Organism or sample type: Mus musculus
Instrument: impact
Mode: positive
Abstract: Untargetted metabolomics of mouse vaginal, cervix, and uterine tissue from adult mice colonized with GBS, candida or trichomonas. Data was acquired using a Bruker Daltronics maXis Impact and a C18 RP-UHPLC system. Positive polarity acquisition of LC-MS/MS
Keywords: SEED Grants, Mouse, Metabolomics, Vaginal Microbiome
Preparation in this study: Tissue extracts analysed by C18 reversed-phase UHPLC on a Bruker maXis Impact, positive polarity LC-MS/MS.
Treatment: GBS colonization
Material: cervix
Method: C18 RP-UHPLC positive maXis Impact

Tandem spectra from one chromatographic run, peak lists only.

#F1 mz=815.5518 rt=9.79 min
[815.5516 100]
[813.5155 3]
[812.5940 3]
[812.5094 4]
[755.4886 4]
[629.5358 4]
[207.9946 4]
[185.0722 5]
[184.0694 56]
[146.9786 8]

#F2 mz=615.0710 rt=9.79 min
[615.0703 100]
[611.9080 5]

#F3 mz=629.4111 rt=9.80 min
[629.4135 100]
[575.3292 4]
[571.3636 5]
[439.2762 5]
[283.2570 6]

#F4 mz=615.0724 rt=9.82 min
[615.0681 100]
[613.3446 3]

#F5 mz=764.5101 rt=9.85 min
[761.5753 5]
[709.4969 3]
[627.5231 10]
[625.5031 3]
[624.4982 10]
[623.4920 21]
[341.2978 3]
[337.2677 7]
[185.0720 12]
[184.0696 100]

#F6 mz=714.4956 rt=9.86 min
[693.1169 4]
[578.5140 5]
[577.5062 16]
[575.4866 8]
[574.4823 44]
[573.4787 100]
[263.2322 7]
[237.2151 9]
[184.0700 7]
[95.0859 4]

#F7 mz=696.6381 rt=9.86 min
[696.6406 26]
[694.1225 3]
[693.7872 7]
[693.4542 13]
[693.1173 15]
[692.7984 2]
[313.2913 4]
[312.2928 25]
[311.2878 100]
[184.0697 3]

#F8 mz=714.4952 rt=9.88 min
[577.5081 13]
[575.4850 7]
[574.4819 42]
[573.4776 100]
[337.2668 4]
[306.2698 4]
[263.2311 5]
[237.2171 6]
[109.1004 5]
[95.0848 5]

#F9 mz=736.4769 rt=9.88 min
[736.4767 13]
[734.5566 9]
[693.4356 8]
[597.4755 7]
[595.4592 9]
[573.4797 9]
[185.0732 6]
[184.0695 100]
[164.0046 18]
[120.9640 8]

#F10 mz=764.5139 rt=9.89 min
[761.5746 7]
[627.5237 8]
[624.4987 7]
[623.4926 12]
[337.2667 3]
[186.0743 3]
[185.0722 15]
[184.0694 100]
[164.0068 4]
[146.9790 3]

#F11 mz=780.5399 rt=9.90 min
[780.5392 69]
[723.4800 24]
[722.4689 20]
[721.4653 41]
[599.4905 21]
[598.4791 18]
[597.4752 39]
[575.4926 22]
[184.0694 92]
[146.9789 100]

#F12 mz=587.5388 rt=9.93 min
[587.5379 100]
[585.7194 20]
[585.4643 1]
[585.3845 21]

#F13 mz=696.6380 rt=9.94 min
[696.6381 32]
[693.7858 5]
[693.4545 5]
[693.1226 5]
[641.4126 2]
[312.2910 27]
[311.2877 100]
[264.2589 5]
[252.2628 2]
[226.9470 3]

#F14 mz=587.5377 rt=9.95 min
[587.5368 100]
[585.7173 23]
[585.4568 1]
[585.3832 31]
[90.9743 1]

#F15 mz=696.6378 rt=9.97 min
[696.6373 34]
[693.7831 2]
[693.4575 5]
[693.1104 4]
[517.4112 2]
[312.2902 23]
[311.2874 100]
[283.2542 2]
[264.2606 3]
[146.9773 3]

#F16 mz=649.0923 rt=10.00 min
[649.0901 100]
[647.4742 6]

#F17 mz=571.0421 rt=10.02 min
[571.3777 48]
[571.0422 94]
[570.7070 100]

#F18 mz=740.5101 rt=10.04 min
[682.4586 5]
[603.5292 13]
[601.4986 10]
[600.4946 46]
[599.4918 100]
[306.2734 6]
[263.2310 11]
[164.0041 13]
[146.9780 6]
[109.0995 5]

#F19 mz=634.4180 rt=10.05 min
[634.4152 100]
[631.4769 4]
[226.9455 18]
[158.9617 5]

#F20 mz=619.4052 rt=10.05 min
[619.4057 100]
[558.0054 27]
[539.9948 85]
[477.9763 24]
[475.9842 17]
[457.9744 9]
[455.9754 14]
[415.9619 12]
[413.9709 9]
[393.9639 15]

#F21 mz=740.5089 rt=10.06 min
[683.4787 6]
[603.5211 12]
[601.5005 8]
[600.4957 47]
[599.4904 100]
[337.2631 6]
[306.2690 9]
[263.2310 10]
[164.0050 11]
[95.0844 6]

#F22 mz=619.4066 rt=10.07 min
[619.4065 100]
[558.0039 21]
[540.9993 8]
[539.9951 61]
[477.9781 24]
[475.9821 14]
[455.9730 8]
[415.9618 7]
[413.9678 8]
[393.9643 13]

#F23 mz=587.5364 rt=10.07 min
[587.5376 100]
[585.7211 11]
[585.3768 8]
[558.0089 1]
[226.9490 2]

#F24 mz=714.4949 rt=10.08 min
[712.8032 52]
[712.4633 66]
[712.1282 57]
[577.5092 23]
[575.4836 9]
[574.4778 44]
[573.4752 100]
[239.2314 5]
[184.0682 19]
[137.1286 6]

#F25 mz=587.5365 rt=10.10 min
[587.5368 100]
[585.7128 4]
[585.4599 2]
[585.3870 7]
[158.9617 2]

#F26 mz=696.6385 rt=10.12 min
[696.6351 30]
[313.2909 2]
[312.2898 21]
[311.2875 100]
[226.9460 3]
[158.9588 2]
[146.9784 3]

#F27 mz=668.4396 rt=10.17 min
[668.4383 100]
[665.4535 3]
[312.2910 4]
[311.2876 21]
[284.2580 9]
[283.2570 23]
[226.9433 7]
[158.9625 3]

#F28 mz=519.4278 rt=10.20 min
[519.4277 100]
[517.4164 1]
[517.3630 3]
[502.3638 1]
[236.0712 2]

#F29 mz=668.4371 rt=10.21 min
[668.4376 100]
[666.6223 3]
[665.4515 3]
[312.2931 4]
[311.2870 23]
[283.2555 10]
[226.9458 8]
[158.9576 5]

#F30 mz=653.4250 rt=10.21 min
[653.4287 100]
[651.4180 3]
[648.9055 3]
[226.9448 4]

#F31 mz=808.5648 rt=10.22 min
[808.5640 54]
[806.5505 56]
[750.5062 17]
[749.4962 28]
[748.4810 18]
[747.4785 32]
[625.5023 29]
[623.4889 36]
[184.0684 63]
[146.9788 100]

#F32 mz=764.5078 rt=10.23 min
[762.4892 5]
[761.1631 4]
[625.5002 10]
[624.4951 47]
[623.4913 100]
[385.2660 4]
[313.2661 6]
[239.2326 5]
[184.0685 31]
[164.0037 7]

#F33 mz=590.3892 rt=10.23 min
[590.3889 100]
[588.5416 42]
[587.5372 86]
[310.2975 2]
[252.8676 4]

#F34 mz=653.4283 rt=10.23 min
[653.4281 100]
[651.4814 3]
[389.2413 3]
[380.2428 3]
[311.2824 3]
[283.2582 4]
[226.9447 3]

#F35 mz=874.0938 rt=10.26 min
[874.0877 100]
[809.4778 2]
[808.5604 2]
[808.4678 8]
[806.5511 2]
[226.9441 3]
[117.0891 1]

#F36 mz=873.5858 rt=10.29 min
[873.5861 100]
[809.4637 3]
[808.5672 3]
[808.4731 4]
[679.4462 2]
[623.4742 2]
[226.9450 5]

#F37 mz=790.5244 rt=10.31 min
[790.5168 9]
[788.4985 8]
[787.4886 9]
[651.5117 15]
[650.5043 46]
[649.5032 100]
[646.4760 11]
[354.2736 9]
[185.0726 10]
[184.0691 81]

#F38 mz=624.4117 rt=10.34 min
[624.4112 11]
[622.0147 100]
[558.0050 4]
[539.9940 11]
[477.9770 3]
[475.9794 2]
[455.9739 2]
[415.9637 2]
[413.9661 2]
[393.9594 2]

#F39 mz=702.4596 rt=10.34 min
[702.4583 100]
[700.4496 4]
[699.9711 5]
[699.4811 25]
[698.9788 22]
[362.9132 7]
[311.2878 4]
[226.9466 26]
[184.0689 51]
[158.9608 8]

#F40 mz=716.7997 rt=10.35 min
[716.7981 100]
[714.5125 12]
[669.4031 11]
[661.3391 12]
[578.5103 11]
[577.5111 28]
[573.4719 28]
[226.9464 27]
[184.0693 55]
[164.9193 11]

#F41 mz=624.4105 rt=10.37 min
[624.4093 12]
[622.0149 100]
[558.0003 3]
[539.9922 9]
[477.9782 3]
[475.9786 2]
[455.9743 2]
[415.9614 1]
[413.9639 2]
[393.9594 2]

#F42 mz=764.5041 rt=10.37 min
[762.4845 10]
[625.5008 19]
[624.4926 39]
[623.4908 100]
[239.2277 13]
[226.9456 13]
[185.0722 9]
[184.0677 77]
[164.0031 17]
[131.0834 8]

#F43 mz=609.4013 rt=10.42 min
[609.3997 100]
[607.4556 2]
[467.2957 2]
[200.9460 3]
[129.9825 1]

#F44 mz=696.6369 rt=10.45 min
[696.6368 26]
[673.4373 4]
[673.1088 13]
[672.7728 7]
[313.2881 3]
[312.2900 24]
[311.2861 100]
[226.9423 6]
[216.9172 3]
[158.9589 4]

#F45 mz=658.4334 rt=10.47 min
[658.4323 100]
[656.4908 7]
[655.4776 19]

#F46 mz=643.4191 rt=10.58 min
[643.4226 100]
[641.5496 3]
[640.9395 3]
[605.4026 5]
[265.9576 4]
[216.9229 5]

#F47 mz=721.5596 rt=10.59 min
[721.5591 83]
[719.4586 10]
[718.5040 8]
[718.4344 8]
[685.4190 8]
[398.2673 30]
[397.2636 100]
[347.2832 9]
[226.9454 35]
[158.9602 9]

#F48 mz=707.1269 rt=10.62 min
[707.1315 100]
[705.5054 5]
[311.2843 5]
[265.9537 9]
[226.9451 12]
[184.0696 13]

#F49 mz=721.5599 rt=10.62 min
[721.5595 98]
[719.4218 8]
[399.2556 9]
[398.2676 24]
[397.2629 100]
[347.2894 9]
[226.9426 34]
[216.9175 19]
[158.9595 9]

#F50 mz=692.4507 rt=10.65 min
[692.4516 100]
[643.7509 5]
[352.8906 4]
[312.2834 8]
[311.2849 70]
[265.9522 7]
[226.9433 26]
[216.9139 11]
[158.9604 9]
[129.9811 5]

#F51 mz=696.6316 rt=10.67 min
[696.6313 24]
[693.4538 8]
[693.1187 11]
[692.7860 4]
[677.7793 2]
[312.2882 20]
[311.2849 100]
[226.9474 6]
[216.9156 2]
[158.9605 4]

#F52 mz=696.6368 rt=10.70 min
[696.6317 24]
[693.4553 10]
[693.1205 15]
[692.4399 3]
[313.2848 3]
[312.2889 23]
[311.2843 100]
[226.9446 4]
[218.9134 4]
[158.9596 5]

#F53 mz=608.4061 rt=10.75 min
[608.4042 100]
[605.4460 9]
[605.3920 5]
[265.9561 27]
[226.9446 17]
[200.9470 12]
[197.9688 12]
[158.9586 24]
[129.9846 20]
[90.9754 7]

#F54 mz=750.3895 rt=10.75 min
[713.3657 2]
[712.3648 19]
[711.3627 49]
[710.3646 58]
[710.2814 2]
[709.3629 100]
[385.2635 2]
[361.2660 4]
[226.9441 6]
[146.9768 3]

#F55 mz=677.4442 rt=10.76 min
[677.4403 100]
[311.2887 6]
[297.2682 4]
[265.9551 8]
[226.9453 7]
[200.9463 3]
[158.9588 4]
[129.9844 6]

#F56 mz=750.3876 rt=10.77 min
[713.3669 2]
[712.3678 17]
[711.3635 49]
[710.3679 44]
[710.2558 2]
[709.3641 100]
[709.2378 2]
[693.3387 2]
[361.2620 3]
[226.9422 2]

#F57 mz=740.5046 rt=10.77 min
[601.4988 8]
[600.4936 43]
[599.4880 100]
[314.2692 7]
[313.2623 35]
[265.9548 20]
[226.9455 24]
[216.9191 7]
[158.9608 10]
[129.9842 9]

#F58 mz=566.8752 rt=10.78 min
[362.9199 6]
[310.2978 3]
[294.9309 4]
[282.2678 7]
[227.9488 3]
[226.9447 100]
[158.9591 57]
[129.9851 5]
[90.9759 17]

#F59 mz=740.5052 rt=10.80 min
[603.5205 6]
[601.4993 8]
[600.4950 41]
[599.4894 100]
[330.2722 11]
[314.2682 7]
[313.2639 33]
[265.9545 14]
[239.2319 8]
[226.9444 19]

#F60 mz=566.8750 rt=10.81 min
[565.3207 4]
[227.9456 4]
[226.9447 100]
[158.9595 47]
[129.9837 7]
[90.9757 21]

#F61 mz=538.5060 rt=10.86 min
[520.4963 3]
[283.2758 4]
[282.2720 17]
[266.2711 3]
[265.9529 3]
[265.2650 19]
[264.2618 100]
[256.2534 3]
[252.2612 11]
[129.9833 7]

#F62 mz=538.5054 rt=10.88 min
[283.2742 4]
[282.2720 16]
[265.9545 5]
[265.2651 21]
[264.2610 100]
[252.2603 10]
[197.9675 4]
[158.9571 5]
[129.9845 11]
[90.9741 3]

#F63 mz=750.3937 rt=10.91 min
[726.4753 7]
[726.1340 7]
[712.3688 19]
[711.3635 54]
[710.3683 56]
[709.3644 100]
[386.2689 8]
[385.2658 36]
[364.2535 6]
[184.0705 5]

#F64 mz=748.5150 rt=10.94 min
[726.4678 6]
[726.1438 8]
[712.3669 8]
[711.3660 38]
[710.3681 42]
[709.3652 100]
[386.2682 10]
[385.2654 42]
[279.2615 6]
[184.0681 7]

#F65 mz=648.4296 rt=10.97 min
[648.4298 100]
[645.6703 2]
[645.4192 1]
[313.1857 1]
[226.9450 2]
[158.9614 2]

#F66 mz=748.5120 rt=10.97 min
[726.4738 10]
[711.3647 26]
[710.3707 47]
[709.3646 89]
[607.4940 13]
[386.2697 20]
[385.2629 100]
[364.2536 9]
[279.2593 13]
[184.0652 10]

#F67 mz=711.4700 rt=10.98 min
[711.4661 100]
[709.9688 5]
[709.7336 7]
[709.4742 8]
[663.0859 6]
[265.9588 6]
[226.9469 9]
[216.9162 5]
[158.9604 9]
[129.9840 6]

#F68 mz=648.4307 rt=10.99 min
[648.4297 100]
[645.6628 1]
[380.2354 1]
[226.9441 3]
[158.9639 2]

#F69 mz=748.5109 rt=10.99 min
[726.4667 12]
[711.3643 14]
[710.3672 24]
[709.3630 51]
[607.4999 12]
[386.2664 33]
[385.2641 100]
[364.2513 25]
[279.2612 22]
[226.9451 13]

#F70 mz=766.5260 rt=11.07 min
[764.8499 21]
[764.5122 14]
[764.1821 17]
[727.4506 22]
[627.5185 15]
[626.5126 54]
[625.5066 100]
[339.2818 25]
[226.9447 54]
[164.0031 27]

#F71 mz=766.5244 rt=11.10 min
[764.8441 11]
[764.5043 15]
[764.1667 13]
[763.4946 15]
[727.4470 14]
[626.5071 48]
[625.5079 100]
[339.2822 27]
[226.9461 53]
[164.0043 13]

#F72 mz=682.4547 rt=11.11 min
[682.4518 100]
[680.4416 6]
[679.4509 5]
[312.2879 8]
[311.2867 42]
[298.2824 6]
[297.2729 24]
[283.2564 10]
[226.9482 14]
[216.9145 6]

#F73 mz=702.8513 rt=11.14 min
[683.1287 9]
[682.7881 12]
[682.4542 20]
[430.9034 13]
[362.9173 15]
[294.9319 11]
[265.9561 11]
[226.9454 100]
[158.9591 33]
[90.9767 11]

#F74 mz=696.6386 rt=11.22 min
[696.6372 30]
[694.9399 4]
[694.4343 6]
[664.9293 4]
[312.2921 27]
[311.2879 100]
[311.2260 3]
[226.9466 7]
[216.9153 4]
[158.9624 3]

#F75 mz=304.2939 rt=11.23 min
[304.2943 100]
[302.2950 4]
[213.2339 3]
[129.9872 4]
[80.0497 24]

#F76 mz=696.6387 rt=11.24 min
[696.6378 31]
[313.2897 2]
[312.2936 19]
[311.2882 100]
[226.9454 11]
[158.9609 5]
[90.9757 2]

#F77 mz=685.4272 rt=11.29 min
[685.4250 100]
[683.4265 2]
[683.1254 3]
[682.7938 5]
[682.4543 11]
[682.1208 7]
[667.4360 2]
[311.2872 3]
[297.2709 2]
[226.9492 3]

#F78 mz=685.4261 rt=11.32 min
[685.4265 100]
[682.7915 1]
[682.4592 1]
[682.1246 1]

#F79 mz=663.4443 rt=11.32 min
[663.4437 26]
[608.3854 24]
[607.3827 53]
[552.3243 34]
[551.3190 94]
[496.2604 32]
[495.2588 100]
[440.2003 9]
[439.1976 29]
[226.9458 9]

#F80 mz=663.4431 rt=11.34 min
[663.4465 17]
[608.3851 18]
[607.3829 45]
[552.3250 22]
[551.3188 69]
[496.2606 34]
[495.2577 100]
[440.1987 11]
[439.1962 32]
[226.9472 5]

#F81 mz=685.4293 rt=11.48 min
[685.4265 100]
[683.6382 7]
[682.6253 9]
[312.2919 6]
[311.2896 12]
[297.2722 10]
[226.9484 6]
[158.9600 4]
[129.9852 4]

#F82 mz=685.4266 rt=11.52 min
[685.4312 100]
[683.6247 6]
[683.4227 6]
[682.6272 15]
[615.4818 6]
[312.2713 5]
[311.2899 21]
[297.2744 8]
[226.9452 15]
[90.9768 7]

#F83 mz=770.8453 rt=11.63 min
[727.4546 7]
[626.5166 10]
[430.9088 13]
[362.9217 22]
[294.9378 7]
[265.9619 5]
[226.9479 100]
[184.0697 5]
[164.0075 6]
[158.9634 14]

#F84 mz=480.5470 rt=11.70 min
[480.5448 100]
[242.2741 5]

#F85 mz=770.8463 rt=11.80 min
[728.4738 4]
[626.5172 7]
[430.9042 11]
[362.9225 15]
[265.9590 10]
[227.9529 4]
[226.9482 100]
[184.0704 4]
[158.9619 19]
[90.9779 3]

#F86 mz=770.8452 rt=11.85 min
[727.4591 7]
[430.9102 17]
[362.9234 24]
[294.9372 7]
[265.9604 11]
[227.9501 6]
[226.9487 100]
[158.9626 11]
[129.9855 5]
[90.9764 5]

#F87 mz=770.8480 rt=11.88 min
[727.4699 5]
[626.5261 5]
[430.9102 17]
[362.9249 18]
[294.9360 7]
[265.9600 14]
[226.9497 100]
[184.0720 6]
[164.0076 4]
[158.9617 17]

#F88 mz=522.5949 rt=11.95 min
[522.5949 100]
[520.5779 14]

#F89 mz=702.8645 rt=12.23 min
[430.9130 6]
[362.9259 14]
[339.2876 6]
[306.9016 3]
[294.9383 5]
[227.9563 6]
[226.9507 100]
[184.0738 26]
[158.9647 20]
[90.9793 7]
